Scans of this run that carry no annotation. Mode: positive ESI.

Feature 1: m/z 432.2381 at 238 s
323.001:2 396.210:10 414.358:16 415.159:100

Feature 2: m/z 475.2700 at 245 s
119.091:5 281.119:3 295.096:3 303.273:5 376.910:3 397.227:7 415.107:100 416.150:77 457.242:16 466.507:6

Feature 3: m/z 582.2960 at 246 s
104.107:3 165.031:3 195.042:36 245.094:2 313.120:5 369.182:13 399.249:2 439.128:71 495.191:100 523.244:11

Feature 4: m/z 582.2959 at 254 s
104.107:2 165.031:3 195.042:39 245.094:3 313.120:4 369.182:12 383.067:2 439.128:75 495.191:100 523.242:6

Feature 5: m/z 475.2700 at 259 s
388.282:18 412.962:13 415.074:65 416.274:28 417.293:23 419.316:34 439.038:30 443.308:14 457.153:100 458.131:25

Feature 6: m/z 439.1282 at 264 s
165.035:3 194.961:60 283.037:8 313.042:100 382.964:32

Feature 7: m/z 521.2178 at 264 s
123.117:75 202.107:46 216.123:91 260.114:100 264.269:79 265.270:28 280.265:29 439.174:58 485.281:40 502.498:73

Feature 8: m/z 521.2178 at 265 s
260.143:14 264.274:24 391.764:62 414.259:19 460.398:9 461.210:12 485.208:15 502.395:100 503.310:84 504.300:22

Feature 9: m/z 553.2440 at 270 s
112.138:7 126.093:5 195.041:27 428.869:6 439.128:66 440.128:7 447.981:6 455.221:8 469.477:7 495.192:100

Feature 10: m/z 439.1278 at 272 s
164.968:6 194.966:100 258.943:2 283.115:8 313.068:91 382.978:45

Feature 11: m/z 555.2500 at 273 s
495.116:47 496.111:100 497.113:80 537.166:2

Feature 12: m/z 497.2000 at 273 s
181.026:28 195.042:68 196.045:32 314.124:35 369.183:21 370.186:69 371.189:43 440.132:100 441.134:90 497.197:73

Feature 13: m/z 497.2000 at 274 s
195.010:3 369.144:2 370.160:11 371.129:4 439.208:25 440.110:100 441.045:44

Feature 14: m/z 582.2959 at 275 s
195.042:25 283.110:2 313.120:7 369.183:19 383.064:2 439.129:64 495.191:100

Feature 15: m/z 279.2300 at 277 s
123.046:29 137.059:35 151.073:29 165.078:26 195.164:25 205.012:76 209.127:39 223.147:36 243.191:78 261.201:100

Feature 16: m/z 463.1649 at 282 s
188.961:3 253.065:3 275.058:16 343.182:3 351.022:8 365.181:4 406.411:5 407.069:100 445.237:7

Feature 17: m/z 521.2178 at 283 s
264.319:22 433.173:7 459.328:6 461.162:13 463.230:8 485.316:11 489.356:5 502.438:70 503.338:100 504.227:44

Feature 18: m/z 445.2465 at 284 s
279.326:5 357.207:7 385.194:20 387.200:8 399.350:6 409.361:17 427.227:100 428.246:7 429.071:40 436.771:17

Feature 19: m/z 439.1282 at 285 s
142.909:5 165.024:5 194.991:100 313.117:19 341.235:10 352.233:3 379.272:3 383.035:38 420.340:5 421.329:19

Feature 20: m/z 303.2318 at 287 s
175.017:5 183.048:7 187.075:6 201.059:16 233.166:6 243.133:7 247.099:6 257.126:14 267.148:46 285.163:100

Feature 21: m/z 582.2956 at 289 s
104.107:14 195.042:34 313.120:4 351.060:3 369.183:14 399.252:8 439.128:73 495.191:100 523.242:59 541.063:4

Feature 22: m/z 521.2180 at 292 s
264.254:14 280.092:8 347.367:11 439.226:7 461.119:13 463.246:17 485.397:10 502.492:79 503.384:100 504.298:28

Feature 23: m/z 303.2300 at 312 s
175.133:5 183.053:9 187.163:8 189.209:5 201.221:14 233.133:6 243.217:12 257.205:15 267.213:48 285.232:100

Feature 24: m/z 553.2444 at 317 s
406.357:6 454.941:5 468.134:13 493.057:12 495.198:100 534.153:13 535.269:37 536.233:6 541.254:8 553.243:9

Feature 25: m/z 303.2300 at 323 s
173.136:5 175.118:7 183.115:4 189.031:6 201.255:11 233.179:10 243.199:13 257.175:14 267.192:42 285.191:100

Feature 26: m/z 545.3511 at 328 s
386.914:21 433.271:100 460.394:15 485.124:76 486.383:20 487.278:28 513.370:22 527.319:100 528.343:24 536.698:38

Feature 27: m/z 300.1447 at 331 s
141.038:14 168.195:14 172.202:21 240.055:30 240.964:20 242.095:12 264.232:24 272.142:16 282.111:100 283.173:96

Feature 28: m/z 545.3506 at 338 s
433.232:100 457.327:39 458.314:31 484.991:47 486.074:28 487.283:24 509.283:14 526.255:34 527.449:56 528.461:20

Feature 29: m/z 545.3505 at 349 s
184.173:26 271.139:20 387.262:17 457.334:46 458.146:38 485.139:52 487.098:20 526.154:79 527.318:100 528.461:17

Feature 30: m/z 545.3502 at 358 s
184.081:28 185.058:12 186.104:11 263.264:11 409.038:7 463.019:8 485.134:18 526.287:100 527.286:59 536.518:17

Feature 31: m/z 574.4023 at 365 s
431.169:23 487.197:100 489.280:6 514.316:7 529.986:6 539.265:6 542.239:17 555.460:14 556.448:10 557.323:20

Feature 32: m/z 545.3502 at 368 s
184.089:27 186.214:34 219.049:9 267.063:12 485.107:20 487.312:10 500.664:15 516.263:10 526.779:44 527.398:100

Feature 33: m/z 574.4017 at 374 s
96.873:3 119.138:3 181.890:4 212.220:3 319.111:4 375.172:100 431.234:72 469.124:3 487.295:19 490.057:3

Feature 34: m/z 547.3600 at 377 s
405.351:3 459.195:4 486.403:3 487.185:17 488.174:7 489.331:5 490.259:6 529.238:64 530.296:100 538.296:18

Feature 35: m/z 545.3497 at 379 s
184.079:91 185.092:21 292.961:9 341.121:11 463.079:11 485.305:15 518.728:9 525.484:7 526.346:44 527.391:100

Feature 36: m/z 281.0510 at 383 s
151.061:15 169.131:18 181.192:38 204.936:26 206.075:21 207.109:54 221.114:20 245.157:27 254.950:17 263.248:100

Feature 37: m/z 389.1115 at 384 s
168.953:9 329.117:17 333.042:75 343.341:20 346.808:11 353.271:23 361.315:38 371.151:100 372.138:71 373.036:28

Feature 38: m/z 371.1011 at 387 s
133.086:3 149.045:8 266.999:98 268.264:3 268.978:4 281.051:14 285.010:93 299.062:6 339.037:4 355.070:100

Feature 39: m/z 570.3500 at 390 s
104.107:38 105.110:10 125.000:2 184.074:100 185.077:33 186.078:13 551.333:7 552.336:5 570.344:10

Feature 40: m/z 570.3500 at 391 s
183.969:22 184.984:6 551.252:100 552.214:30

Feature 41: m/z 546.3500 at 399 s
104.107:38 105.110:12 125.000:3 184.074:100 185.077:36 186.078:22 528.336:8 546.346:18

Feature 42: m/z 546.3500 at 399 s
184.026:29 185.021:8 186.032:3 526.489:2 527.305:100 528.289:38 529.315:7

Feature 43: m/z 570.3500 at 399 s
104.107:19 105.110:5 184.074:100 185.077:17 186.078:8 551.334:3 552.338:3 570.347:5

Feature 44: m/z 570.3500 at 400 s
183.974:75 184.925:8 371.115:5 518.759:4 551.250:100 552.236:93 553.280:5

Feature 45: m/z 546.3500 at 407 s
104.107:38 105.110:11 184.073:100 185.077:33 186.078:17 527.333:4 528.335:9 546.346:14

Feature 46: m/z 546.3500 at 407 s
184.027:29 185.027:9 186.051:3 526.502:4 527.306:100 528.296:57 529.293:4

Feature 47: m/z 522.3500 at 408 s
104.107:41 105.110:14 184.074:100 185.077:37 186.078:22 339.280:2 503.333:3 504.335:10 522.346:22

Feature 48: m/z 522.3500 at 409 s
183.997:36 184.987:13 185.957:7 502.310:6 503.280:72 504.274:100

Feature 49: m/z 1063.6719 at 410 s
104.107:59 125.000:3 184.074:100 258.111:3 483.249:3 484.252:4 502.330:9 520.341:46 526.330:9 544.340:45

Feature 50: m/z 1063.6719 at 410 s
502.215:15 520.240:81 526.223:14 534.232:6 542.242:7 543.330:12 544.225:100 558.274:6 623.345:22 647.328:24

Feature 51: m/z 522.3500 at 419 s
104.107:44 105.110:13 184.073:100 185.077:42 186.078:32 339.279:3 458.408:3 461.205:2 504.337:11 522.345:27

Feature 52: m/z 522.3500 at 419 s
184.021:23 185.031:9 186.022:5 457.386:2 485.349:3 486.428:3 502.308:4 503.338:35 504.312:100

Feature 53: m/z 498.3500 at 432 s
104.107:6 184.074:100 185.077:38 186.078:29 480.334:2 498.346:4

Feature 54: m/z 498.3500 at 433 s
183.988:100 184.973:41 186.000:23 478.342:5 479.247:58 480.254:89

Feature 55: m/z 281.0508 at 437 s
140.134:16 169.159:12 180.201:30 183.227:26 207.176:57 221.121:23 235.202:12 237.199:23 245.265:18 263.242:100

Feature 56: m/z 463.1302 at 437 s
303.275:6 308.363:14 309.303:13 370.950:15 403.322:23 427.432:15 431.214:15 444.302:40 445.293:100 446.138:17

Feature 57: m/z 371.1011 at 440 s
149.045:7 266.999:96 268.978:3 281.051:13 285.010:89 299.062:6 339.039:5 355.070:100

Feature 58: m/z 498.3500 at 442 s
104.107:23 105.110:7 184.073:100 185.077:41 186.078:30 480.335:7 498.345:29

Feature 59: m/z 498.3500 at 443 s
104.052:9 105.032:3 184.032:78 185.018:32 186.007:14 478.386:6 479.317:96 480.296:100

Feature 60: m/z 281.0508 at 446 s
123.025:20 155.132:14 180.139:37 181.142:30 206.086:29 207.114:24 207.884:23 263.199:100 265.011:14 266.920:22

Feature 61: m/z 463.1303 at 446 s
166.948:11 175.047:11 296.976:11 308.341:20 371.057:12 405.360:8 417.360:11 444.269:58 445.255:100 446.069:50

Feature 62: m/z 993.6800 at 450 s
478.299:12 479.290:18 480.296:8 496.331:78 497.308:100 498.274:55 511.308:7 599.368:16 600.403:32 601.376:21

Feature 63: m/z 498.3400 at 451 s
104.107:40 105.110:13 184.074:100 185.077:36 186.078:22 315.280:2 479.332:3 480.335:9 498.347:23

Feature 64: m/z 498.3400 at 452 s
104.020:8 105.038:4 183.999:35 185.000:11 185.993:4 478.526:5 479.265:100 480.253:52

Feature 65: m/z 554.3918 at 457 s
90.872:16 104.107:68 107.128:13 184.074:100 199.234:13 307.142:13 329.864:17 337.781:13 401.257:16 496.342:96

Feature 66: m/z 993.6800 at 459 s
478.331:12 479.343:17 480.333:10 496.339:74 497.335:100 498.318:60 511.364:8 599.428:14 600.448:28 601.428:24

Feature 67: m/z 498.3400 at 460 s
104.107:42 105.110:12 184.074:100 185.077:35 186.078:25 315.280:2 479.333:3 480.336:9 498.346:26

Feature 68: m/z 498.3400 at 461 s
103.987:10 105.015:5 183.960:43 184.960:17 186.038:7 478.298:5 479.243:100 480.239:95

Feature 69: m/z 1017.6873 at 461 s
104.107:52 125.000:3 184.074:100 258.110:3 478.330:9 496.340:47 497.343:6 504.345:8 522.356:44 523.359:6

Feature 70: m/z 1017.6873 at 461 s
478.240:14 496.235:88 504.249:15 510.237:6 522.252:100 536.246:6 599.329:25 625.345:27 958.479:2

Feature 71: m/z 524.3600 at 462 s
184.003:40 184.998:13 186.083:5 504.281:4 505.339:100 506.306:95

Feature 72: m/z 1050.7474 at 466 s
104.107:58 125.000:3 184.074:100 258.110:3 504.346:10 511.389:9 522.356:48 523.359:5 529.399:47 530.402:4

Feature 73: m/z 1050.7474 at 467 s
504.298:16 511.347:16 522.303:100 523.313:2 528.448:6 529.339:98 536.297:6 543.367:5 625.385:28 632.456:25

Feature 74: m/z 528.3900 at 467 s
104.107:57 184.074:100 258.110:3 345.328:2 498.785:3 510.383:12 528.394:46

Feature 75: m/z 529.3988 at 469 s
184.000:46 184.986:7 511.345:90 512.312:100

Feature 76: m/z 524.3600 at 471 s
183.997:28 184.999:12 186.021:6 504.361:4 505.298:56 506.267:100

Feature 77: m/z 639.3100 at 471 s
337.025:3 338.027:3 393.087:4 394.090:7 395.092:6 526.184:13 527.187:28 582.247:22 583.250:100 639.313:16

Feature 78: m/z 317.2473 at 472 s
183.078:4 185.064:3 187.107:5 189.224:4 197.111:3 201.123:8 243.204:7 257.176:10 267.198:47 285.212:100

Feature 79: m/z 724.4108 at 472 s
104.107:6 184.073:14 201.069:5 393.084:4 522.352:6 523.357:5 524.357:6 525.182:14 581.243:100 637.306:46

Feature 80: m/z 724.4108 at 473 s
522.385:11 523.331:11 524.405:10 637.279:100 693.662:2 706.421:9 707.535:7

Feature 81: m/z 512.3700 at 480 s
104.107:41 105.110:14 125.000:2 184.073:100 185.077:39 186.078:25 452.315:9 453.317:4 494.351:13

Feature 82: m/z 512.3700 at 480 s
184.022:42 185.060:16 186.108:7 258.067:13 452.247:5 480.296:15 492.356:4 493.365:100 494.333:96 495.425:6

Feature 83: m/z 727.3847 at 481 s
313.122:6 369.183:31 370.182:2 557.206:20 558.199:3 613.270:80 614.274:11 669.332:100 670.337:16 727.387:5

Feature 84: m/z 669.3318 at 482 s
181.026:18 245.094:8 283.110:12 313.121:29 369.183:100 370.187:10 557.208:53 613.270:93 614.274:16 669.333:45

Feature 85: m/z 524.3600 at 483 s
184.011:26 185.030:10 186.023:5 493.394:3 504.466:4 505.324:36 506.311:100

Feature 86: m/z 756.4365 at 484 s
181.027:3 245.094:2 283.110:3 313.120:10 369.183:47 557.208:28 613.270:96 614.277:4 669.332:100 670.340:5

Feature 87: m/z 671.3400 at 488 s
313.120:25 314.124:24 369.183:67 370.186:93 371.189:36 558.210:53 559.213:37 614.273:100 615.276:83 671.340:50

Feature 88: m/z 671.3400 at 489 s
369.210:5 370.181:6 557.230:2 558.207:7 559.198:2 613.557:21 614.320:100 615.179:35

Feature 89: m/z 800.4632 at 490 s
504.462:13 520.218:21 669.318:30 670.479:32 671.331:20 740.182:26 741.556:100 742.586:15 782.764:23 790.873:13

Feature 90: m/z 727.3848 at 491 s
94.999:4 99.025:6 120.881:4 335.810:4 369.183:32 379.269:5 557.227:11 613.272:69 669.332:100 698.762:5

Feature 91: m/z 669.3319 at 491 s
181.026:16 245.094:7 283.110:11 313.120:29 369.183:100 383.198:4 501.144:4 557.207:55 613.269:97 669.332:48

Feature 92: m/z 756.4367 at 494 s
104.107:3 181.026:3 283.111:3 313.120:9 369.183:49 557.207:26 613.270:94 669.332:100

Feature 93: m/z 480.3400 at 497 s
104.019:54 124.947:9 180.988:26 184.069:10 239.980:45 339.269:33 420.274:8 421.144:5 462.180:100 463.279:8

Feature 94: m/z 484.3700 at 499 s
104.107:100 105.110:28 125.000:4 184.074:25 185.077:7 484.366:24

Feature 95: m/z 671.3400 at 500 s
181.026:16 314.123:19 369.183:43 370.186:63 371.189:43 558.211:29 559.212:44 614.272:44 615.276:100 671.332:45

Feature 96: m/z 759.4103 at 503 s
189.031:4 241.063:10 245.094:19 301.156:3 345.149:2 371.198:3 401.209:100 701.358:12

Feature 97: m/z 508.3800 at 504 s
104.007:100 180.976:3 183.911:16 240.019:3 431.279:7 449.269:8 490.315:18

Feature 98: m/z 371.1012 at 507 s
149.045:7 266.999:97 268.979:4 281.051:11 285.010:89 299.062:5 339.039:4 355.070:100

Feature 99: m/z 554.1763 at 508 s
223.091:3 355.044:3 371.036:100 464.179:6 496.226:5 519.025:12 535.024:4 535.840:3 536.455:12 537.198:13

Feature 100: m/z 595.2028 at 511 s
393.418:4 405.253:6 435.181:3 481.286:3 534.994:4 536.167:3 538.980:3 559.488:15 576.399:11 577.404:100

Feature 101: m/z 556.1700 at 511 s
371.217:48 372.148:24 373.198:100 485.364:7 520.219:12 521.100:24 537.434:27 538.782:44 539.550:12 547.108:7

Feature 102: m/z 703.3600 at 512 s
189.031:21 190.035:6 241.063:26 242.066:14 245.094:46 246.098:25 247.100:5 401.209:67 402.213:100 403.215:35

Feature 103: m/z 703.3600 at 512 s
188.979:3 241.065:3 245.060:4 371.149:2 372.186:3 401.248:73 402.184:100 403.142:23 646.257:7 647.265:3

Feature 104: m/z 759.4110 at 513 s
189.032:4 241.063:8 245.094:16 301.157:2 371.199:3 401.209:100 701.358:14

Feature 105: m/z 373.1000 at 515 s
149.045:6 266.999:19 267.999:11 268.997:72 283.048:11 285.010:16 286.010:11 287.007:67 341.037:5 357.068:100

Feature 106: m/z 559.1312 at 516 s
403.220:9 415.130:9 447.343:10 461.360:11 499.288:23 505.414:11 523.393:58 540.368:23 541.402:100 549.841:12

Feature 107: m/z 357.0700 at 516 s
267.000:17 268.000:26 268.997:43 270.976:1 285.010:17 286.010:22 287.007:40 340.038:1 341.036:3 357.068:100

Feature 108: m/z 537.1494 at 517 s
104.107:41 105.110:5 184.074:100 185.077:10 258.110:2 518.365:6 519.364:6

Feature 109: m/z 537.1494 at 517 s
124.896:3 184.025:37 185.073:5 476.973:3 503.988:6 505.285:4 518.256:100 519.328:73 520.115:12 527.999:7

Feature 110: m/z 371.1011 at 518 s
149.045:6 266.999:93 268.978:5 281.051:12 285.010:83 299.062:4 339.039:4 355.070:100

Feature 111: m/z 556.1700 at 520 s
223.013:6 371.100:40 372.109:37 373.036:100 471.211:6 497.339:12 521.132:16 537.357:15 538.579:33 539.455:20

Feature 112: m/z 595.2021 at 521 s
393.190:9 421.390:5 435.330:9 463.356:5 481.410:6 537.210:4 559.506:17 563.148:4 576.886:20 577.521:100

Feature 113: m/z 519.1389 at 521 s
104.107:43 147.066:30 149.045:41 221.084:15 281.051:100 299.062:50 326.967:28 415.036:20 459.249:50 460.252:47

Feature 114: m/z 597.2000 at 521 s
375.050:22 404.454:91 458.729:20 537.284:23 539.217:31 547.473:20 560.634:41 561.586:21 578.501:47 579.480:100

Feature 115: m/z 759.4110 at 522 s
184.073:8 189.031:3 241.063:10 245.094:19 301.157:3 315.138:2 371.199:4 401.209:100 701.360:13

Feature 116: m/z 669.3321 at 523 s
181.026:18 245.094:8 283.110:12 313.121:30 369.183:100 383.199:3 501.145:4 557.208:56 613.270:94 669.333:43

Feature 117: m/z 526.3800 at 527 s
183.989:94 184.969:39 185.972:25 506.309:4 507.290:38 508.285:100

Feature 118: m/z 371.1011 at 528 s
149.045:7 181.026:4 182.029:2 266.999:100 268.979:3 281.051:13 285.010:89 299.062:5 339.038:5 355.070:94

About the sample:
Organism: Homo sapiens
MS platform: LTQ Velos ETD
Sample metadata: material: blood plasma; clinical group: undiagnosed disease network participant (proband or relative); method: LC-MS/MS lipidomics, positive mode
Dataset: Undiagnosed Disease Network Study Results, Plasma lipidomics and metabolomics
